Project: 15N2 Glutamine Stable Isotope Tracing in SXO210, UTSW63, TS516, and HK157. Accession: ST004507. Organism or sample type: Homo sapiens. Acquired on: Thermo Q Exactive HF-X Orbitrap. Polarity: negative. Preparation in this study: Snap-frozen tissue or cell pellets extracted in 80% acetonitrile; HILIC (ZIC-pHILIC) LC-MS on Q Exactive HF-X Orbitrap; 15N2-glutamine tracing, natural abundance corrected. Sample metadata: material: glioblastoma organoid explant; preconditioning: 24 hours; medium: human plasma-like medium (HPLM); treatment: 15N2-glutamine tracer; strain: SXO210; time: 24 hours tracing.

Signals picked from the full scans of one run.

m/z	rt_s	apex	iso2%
154.947	382	1.4e5	-
141.013	382	1.2e5	-
243.967	382	1.1e5	-
146.046	382	1.0e5	-
360.990	382	8.9e4	-
204.913	382	8.0e4	-
272.969	382	5.8e4	-
165.040	382	5.5e4	-
151.060	383	3.4e5	-
232.975	383	2.1e5	-
151.022	383	1.4e5	-
232.924	383	1.2e5	-
231.978	383	8.1e4	-
278.986	383	7.1e4	-
152.023	384	3.2e5	-
214.022	384	2.8e5	-
173.008	384	1.7e5	-
233.029	384	1.1e5	-
143.021	384	1.1e5	-
384.951	384	8.3e4	-
337.014	384	6.4e4	-
236.971	384	5.7e4	-
108.020	386	3.0e5	-
325.041	386	1.7e5	-
236.004	386	1.5e5	-
248.924	386	9.3e4	-
341.015	386	7.3e4	-
303.059	386	6.4e4	-
146.908	386	5.9e4	-
466.954	386	5.9e4	-
138.028	386	5.8e4	-
307.112	387	5.8e5	6
229.134	387	1.4e5	-
215.129	387	8.6e4	-
436.976	387	5.7e4	-
150.992	388	2.5e5	-
151.031	388	7.8e4	-
502.947	388	6.4e4	-
112.004	388	6.2e4	-
255.011	388	5.7e4	-
